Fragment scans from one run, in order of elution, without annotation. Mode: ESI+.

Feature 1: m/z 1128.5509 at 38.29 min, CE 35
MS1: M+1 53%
below 10%: [1069.6864 1066.6636 1053.3860 999.3713 982.3162 949.3344 948.3920 917.4360 916.3334 891.4615 837.1813 788.4160 769.4314]
10-30%: [1108.6804 1107.6208 981.3994 820.5284 787.4120]
above 30% of base peak: [1068.6078 1067.6014 967.4603 966.3092 819.4050]

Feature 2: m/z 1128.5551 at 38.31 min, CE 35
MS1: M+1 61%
below 10%: [1108.7427 1107.6893 1069.7332 1067.1063 1053.4169 999.3328 982.4308 949.4474 948.4108 917.5082 916.4247 891.5325 837.2438 788.4606 787.3867 769.4468]
10-30%: [1068.6736 1067.7457 981.3358 820.4539]
above 30% of base peak: [967.4287 966.3494 819.3304]

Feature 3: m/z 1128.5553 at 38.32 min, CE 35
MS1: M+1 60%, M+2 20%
below 10%: [1108.5914 1078.3159 1069.5895 1066.9061 1053.5012 999.5229 996.4871 982.4968 949.3824 948.2811 917.4138 916.3680 891.4789 837.2306 788.4889 787.3131]
10-30%: [1107.5487 1068.6057 981.3447 820.4563]
above 30% of base peak: [1067.6675 967.3616 966.3337 819.3904]

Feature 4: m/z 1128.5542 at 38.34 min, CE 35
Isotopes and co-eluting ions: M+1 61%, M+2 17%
below 10%: [1108.6752 1107.8032 1069.7324 1054.2603 1053.3779 999.1534 982.3029 948.4188 917.4088 916.2787 891.3307 837.2571 788.3990 787.3413 769.4113]
10-30%: [1068.5862 1067.5763 981.2937 820.5000]
above 30% of base peak: [967.3911 966.3330 819.3978]

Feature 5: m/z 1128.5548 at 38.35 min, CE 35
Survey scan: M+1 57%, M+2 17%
below 10%: [1108.7690 1069.6370 1067.3542 1053.3817 999.2721 982.3662 949.4199 948.3831 917.4314 916.2755 892.3762 891.3901 837.2777 788.3627 787.3024 769.4572]
10-30%: [1068.5780 981.3579 820.3894]
above 30% of base peak: [967.3500 966.3337 819.4236]

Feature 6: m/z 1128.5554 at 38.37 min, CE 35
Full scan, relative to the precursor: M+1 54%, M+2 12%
below 10%: [1108.6292 1069.6044 1067.5778 1053.4908 982.4094 949.3253 948.3276 917.3077 916.3331 892.4561 891.4153 837.3068 788.4636 787.2692]
10-30%: [1068.5963 981.2587]
above 30% of base peak: [967.4139 966.3657 820.4220 819.4166]

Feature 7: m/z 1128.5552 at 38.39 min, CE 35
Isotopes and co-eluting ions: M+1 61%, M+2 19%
below 10%: [1108.7474 1107.6324 1069.7821 1066.8348 1053.3959 982.3954 949.4713 948.3224 917.3708 916.3325 891.4071 788.3764 787.3526 769.4818]
10-30%: [1068.6482 1067.6586 981.3079 820.3860]
above 30% of base peak: [967.2942 966.3068 819.3563]

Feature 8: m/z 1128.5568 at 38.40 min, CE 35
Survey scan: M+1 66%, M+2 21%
below 10%: [1108.6862 1078.5051 1069.6754 1053.4895 982.3043 965.6613 949.4576 948.3855 917.3655 916.3538 891.4985 837.2982 788.5159 787.4008]
10-30%: [1068.6423 1067.8193 981.4019 820.3524]
above 30% of base peak: [967.3275 966.3336 819.3740]

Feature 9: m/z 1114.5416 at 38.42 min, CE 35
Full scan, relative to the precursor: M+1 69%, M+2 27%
below 10%: [985.3156 967.3604 935.4592 934.3685 916.3138 878.3849 877.3545 823.3273 788.4263 770.3315 769.4188]
10-30%: [806.3314 787.3959]
above 30% of base peak: [953.2773 952.3120 805.3531]

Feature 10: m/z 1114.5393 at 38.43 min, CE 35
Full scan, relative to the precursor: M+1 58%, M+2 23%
below 10%: [968.4399 967.3479 935.3544 934.4666 916.2885 877.4011 824.4308 823.3083 788.3787 769.3825]
10-30%: [806.3417 787.2994]
above 30% of base peak: [953.4290 952.3042 805.3843]

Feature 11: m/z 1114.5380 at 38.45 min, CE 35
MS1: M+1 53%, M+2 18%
below 10%: [985.3048 968.4045 967.2983 935.4592 934.4229 917.5050 916.3463 877.3755 823.3022 788.3611 769.3844]
10-30%: [806.3457 787.3436]
above 30% of base peak: [953.3838 952.2509 805.3507]

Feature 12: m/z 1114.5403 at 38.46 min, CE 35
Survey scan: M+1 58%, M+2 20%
below 10%: [985.3118 968.3700 967.3506 935.3983 934.3165 917.3148 916.3293 877.4789 823.3020 788.4494 787.3676 769.4424]
10-30%: [806.3434]
above 30% of base peak: [953.3352 952.3180 805.3356]

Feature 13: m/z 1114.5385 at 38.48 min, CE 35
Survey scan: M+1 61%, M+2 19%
below 10%: [985.4202 968.3571 967.3235 935.3568 934.4255 916.3843 877.4689 823.4255 788.4330 787.2998 769.3982]
10-30%: [806.4433]
above 30% of base peak: [953.3525 952.3005 805.3402]

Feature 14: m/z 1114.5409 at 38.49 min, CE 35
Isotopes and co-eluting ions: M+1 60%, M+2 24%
below 10%: [1096.3270 1039.4031 985.3357 935.4641 934.3549 917.3279 916.4022 877.4285 823.3422 788.3246 787.3794 769.3971]
10-30%: [967.3553 806.4160]
above 30% of base peak: [953.2974 952.3253 805.3539]

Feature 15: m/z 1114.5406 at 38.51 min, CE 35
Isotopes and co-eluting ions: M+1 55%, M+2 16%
below 10%: [968.5146 967.3334 935.3990 934.2806 916.3131 877.4463 823.3481 788.3123 787.2619 769.4862]
10-30%: [806.4828]
above 30% of base peak: [953.4343 952.3372 805.4009]

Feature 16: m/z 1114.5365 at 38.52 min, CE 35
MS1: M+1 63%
below 10%: [1039.3259 985.2584 968.3361 967.3270 935.4688 934.3473 917.4691 916.3043 877.3553 823.3606 810.4587 788.2994 787.3027 769.4267]
10-30%: [806.4684]
above 30% of base peak: [953.4498 952.2980 805.3645]

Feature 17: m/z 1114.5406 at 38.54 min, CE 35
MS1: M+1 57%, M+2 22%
below 10%: [968.2703 967.3555 935.3340 934.2678 916.2877 877.4438 823.2329 788.4160 787.3052]
10-30%: [806.3527]
above 30% of base peak: [953.4679 952.3308 805.3574]

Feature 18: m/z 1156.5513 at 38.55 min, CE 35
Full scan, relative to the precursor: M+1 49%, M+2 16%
below 10%: [1081.3715 1027.3496 1010.4479 977.3258 976.3280 920.3990 919.3967 866.3977 865.3138 787.3614 769.4718]
10-30%: [1009.3328 848.4288]
above 30% of base peak: [995.4296 994.3743 847.3773]

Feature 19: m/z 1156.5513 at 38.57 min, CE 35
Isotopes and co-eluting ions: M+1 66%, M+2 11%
below 10%: [1081.4131 1028.3044 1027.2596 1010.4181 977.4812 976.3363 919.4924 916.3254 865.3694 787.2031]
10-30%: [1009.2688 848.3849]
above 30% of base peak: [995.4238 994.3251 847.3428]

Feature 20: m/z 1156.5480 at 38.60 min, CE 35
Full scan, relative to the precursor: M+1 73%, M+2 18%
below 10%: [1081.4264 1010.3804 977.5164 976.3601 919.4205 865.2770 787.4337]
10-30%: [1009.4127 848.5275]
above 30% of base peak: [995.4497 994.3492 847.3751]

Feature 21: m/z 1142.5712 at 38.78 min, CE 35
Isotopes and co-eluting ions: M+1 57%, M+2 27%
below 10%: [1123.7843 1122.6104 1121.7737 1084.5872 996.4044 963.4354 945.4812 944.4735 906.5343 905.4607 851.4370 816.4093 815.3768]
10-30%: [1083.6034 1082.5582 1081.5952 995.3107 962.3248 834.4988]
above 30% of base peak: [981.4075 980.3647 833.3845]

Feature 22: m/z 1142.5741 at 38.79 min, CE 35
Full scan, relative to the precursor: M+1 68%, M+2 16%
below 10%: [1124.5575 1123.7494 1122.6486 1106.2897 1084.6946 1083.6390 1081.8582 1013.1917 996.4724 963.3187 945.3496 944.3265 905.4052 851.2456 816.4911 797.5098]
10-30%: [1082.6653 995.3698 962.3564 834.4130 815.3630]
above 30% of base peak: [981.3704 980.3970 833.3889]

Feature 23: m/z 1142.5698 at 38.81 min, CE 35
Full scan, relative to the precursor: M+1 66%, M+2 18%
below 10%: [1124.5642 1123.5983 1122.6370 1106.1860 1084.6858 1083.6119 1081.6063 1067.5165 996.4133 963.4017 945.4310 944.3969 905.3578 851.2955 816.5403 815.3748 797.3823]
10-30%: [1082.6005 995.3463 962.4893 834.3763]
above 30% of base peak: [981.4960 980.4135 833.4121]

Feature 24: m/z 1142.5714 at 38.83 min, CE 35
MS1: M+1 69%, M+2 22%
below 10%: [1124.5702 1122.6252 1083.7139 1082.7360 1082.1129 996.3888 995.3790 963.5363 945.3943 944.3298 905.4120 851.2888 816.4529 797.4875]
10-30%: [962.4445 834.5953 815.3419]
above 30% of base peak: [981.4537 980.3909 833.4410]

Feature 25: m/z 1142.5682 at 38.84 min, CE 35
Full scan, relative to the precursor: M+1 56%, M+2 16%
below 10%: [1124.3304 1122.5690 1121.5756 1083.6021 1067.4244 1013.3710 996.5356 995.3665 963.3568 962.3749 945.3536 944.3920 851.3794 816.4539 797.4738]
10-30%: [1082.6315 1081.6187 834.4271 815.4075]
above 30% of base peak: [981.5092 980.4187 833.3987]

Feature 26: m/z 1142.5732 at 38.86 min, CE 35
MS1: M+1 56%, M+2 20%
below 10%: [1124.4198 1123.6688 1122.6150 1121.5433 1084.5905 1083.6143 1081.5282 996.3600 963.4260 945.4083 944.3057 906.5391 851.3928 816.4010 798.5190 797.4103]
10-30%: [1082.5439 995.3489 962.2667 834.4827 815.3822]
above 30% of base peak: [981.3834 980.3840 833.3840]

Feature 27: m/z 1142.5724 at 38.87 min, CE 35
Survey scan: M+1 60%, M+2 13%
below 10%: [1123.9352 1122.6432 1083.6324 1081.8777 1067.4666 996.2927 995.2960 963.4493 945.3488 944.2948 905.4211 851.2765 816.4642 815.3958 798.3917 797.4576 655.2607]
10-30%: [1082.6700 962.3705 834.4005]
above 30% of base peak: [981.4852 980.3424 833.4120]

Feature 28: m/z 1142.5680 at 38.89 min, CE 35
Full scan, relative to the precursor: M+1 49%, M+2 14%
below 10%: [1124.6472 1123.8311 1122.5598 1084.6344 1081.5924 1013.5464 996.4170 995.2623 963.4525 945.2556 944.3373 905.4537 852.3698 851.4706 816.5320 797.4460]
10-30%: [1083.5778 1082.5917 962.4441 834.4764 815.3754]
above 30% of base peak: [981.3600 980.3312 833.3123]

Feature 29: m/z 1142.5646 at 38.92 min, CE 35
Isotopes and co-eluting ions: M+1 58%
below 10%: [1124.5593 1121.6360 1084.6316 996.3782 979.7460 963.4198 944.3724 905.4644 852.3888 851.2623 816.5251 798.5525 797.4541]
10-30%: [1123.6425 1122.5487 1083.5477 1081.6741 995.3313 962.2896 834.4355 815.3684]
above 30% of base peak: [1082.5905 981.4690 980.3853 833.3782]

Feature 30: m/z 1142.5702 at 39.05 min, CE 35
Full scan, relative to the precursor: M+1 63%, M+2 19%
below 10%: [1124.5372 1123.7092 1122.6693 1121.7164 1084.5885 1067.4985 1013.3298 995.3384 963.4543 945.4187 944.3091 905.4081 852.3055 851.2620 816.4656 798.4750 797.3956]
10-30%: [1083.6223 1082.5652 1081.5890 962.3466 834.4741 815.3176]
above 30% of base peak: [981.3824 980.3755 833.4098]

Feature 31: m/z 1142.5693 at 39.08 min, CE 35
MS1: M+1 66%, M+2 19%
below 10%: [1124.5054 1123.6805 1122.6252 1084.5017 1083.5829 1081.5156 1067.3871 996.4589 995.2764 963.3997 945.4091 944.3163 905.4447 851.3376 816.4254 797.4337]
10-30%: [1082.5758 962.3945 834.3561 815.3406]
above 30% of base peak: [981.4436 980.3958 833.3710]

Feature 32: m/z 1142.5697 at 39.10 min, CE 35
below 10%: [1124.6166 1123.6239 1122.5305 1084.6354 1083.6429 1081.4470 1067.3522 996.4000 963.3466 945.3489 944.3788 852.4272 851.3158 816.5640 797.4750]
10-30%: [1082.6285 995.2985 962.4012 834.4899 815.4768]
above 30% of base peak: [981.3657 980.3116 833.3472]

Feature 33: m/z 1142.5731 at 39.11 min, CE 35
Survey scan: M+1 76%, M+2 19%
below 10%: [1124.5844 1123.7469 1122.6602 1121.8497 1081.5797 1013.1901 996.3154 995.3707 963.5560 945.4164 944.3647 905.4019 851.3502 816.4919 797.3656]
10-30%: [1083.6285 1082.5934 962.3297 834.5175 815.3755]
above 30% of base peak: [981.3785 980.3641 833.4133]

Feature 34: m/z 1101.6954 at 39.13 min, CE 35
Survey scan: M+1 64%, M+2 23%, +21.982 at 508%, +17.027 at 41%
below 10%: [1044.4100 970.3435 859.4347 834.3658 745.2628 648.3421 632.4199 607.3628 504.2532 486.1882 339.1366]
10-30%: [1084.5559 1083.5477 892.2552 666.3077 647.3043 485.2819]
above 30% of base peak: [1043.3943 665.2378]

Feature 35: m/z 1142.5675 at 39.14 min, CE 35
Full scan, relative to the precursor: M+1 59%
below 10%: [1124.8872 1084.7209 1067.3938 1013.3730 963.3639 945.3115 944.2673 905.4169 851.2957 816.4469 797.4973]
10-30%: [1123.7577 1122.6602 1121.5856 1083.6078 1081.5399 995.3256 962.4395 834.5277 815.3439]
above 30% of base peak: [1082.5874 981.4330 980.3484 833.4459]

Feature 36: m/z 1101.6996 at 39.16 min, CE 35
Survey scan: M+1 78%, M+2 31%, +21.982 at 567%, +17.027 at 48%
below 10%: [1044.6237 891.4987 859.1768 745.1801 648.2371 632.2012 607.2486 504.2437 339.1833]
10-30%: [1084.6276 1083.5107 892.4421 666.2662 647.2333 486.2716 485.2252]
above 30% of base peak: [1043.4448 665.2443]

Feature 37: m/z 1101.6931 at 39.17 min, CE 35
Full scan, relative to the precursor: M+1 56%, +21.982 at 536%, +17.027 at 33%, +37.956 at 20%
below 10%: [1084.6677 1044.6165 988.5867 970.5481 891.4220 859.3485 834.2378 810.5426 745.4038 648.2153 632.2582 607.1797 486.2443 391.2536 339.2759]
10-30%: [1083.5220 1043.3792 892.3470 666.2830 647.3162 485.2776]
above 30% of base peak: [665.2980]

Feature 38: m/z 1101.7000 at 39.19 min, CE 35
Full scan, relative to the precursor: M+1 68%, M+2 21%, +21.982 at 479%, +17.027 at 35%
below 10%: [1085.6819 1045.3933 893.3276 891.8379 859.4084 835.5641 834.4146 745.5186 667.4374 649.4240 648.3117 632.2486 514.1799 504.2805 486.2529 339.1448]
10-30%: [1084.6378 1083.6808 1044.4836 892.4418 647.2377 607.3441 485.1986]
above 30% of base peak: [1043.4573 666.3233 665.2319]

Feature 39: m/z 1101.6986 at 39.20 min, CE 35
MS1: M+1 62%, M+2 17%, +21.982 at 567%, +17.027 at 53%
below 10%: [1082.8309 1044.5352 971.4441 970.3425 891.4482 834.3765 745.3368 648.3590 632.2673 607.2239 536.2241 504.1027 486.2721 391.3172 339.1207]
10-30%: [1084.7301 1083.5826 892.3553 666.3624 647.2552 485.2515]
above 30% of base peak: [1043.4607 665.2936]

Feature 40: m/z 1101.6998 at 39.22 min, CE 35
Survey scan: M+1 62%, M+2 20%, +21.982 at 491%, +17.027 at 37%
below 10%: [1044.5129 891.2747 859.3683 834.3982 745.3188 648.3336 632.2167 536.3391 514.2548 504.2512 486.3333 339.0871]
10-30%: [1084.5757 1083.5756 892.4080 666.3583 647.2817 607.2554 485.2582]
above 30% of base peak: [1043.4449 665.2290]

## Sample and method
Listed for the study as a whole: Arabidopsis thaliana, blank sample
Instrument: LTQ-FT (Thermo Fisher Scientific)
This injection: tissue: leaf; organism: Arabidopsis thaliana; genotype: wild-type; ecotype: Col-0
Study: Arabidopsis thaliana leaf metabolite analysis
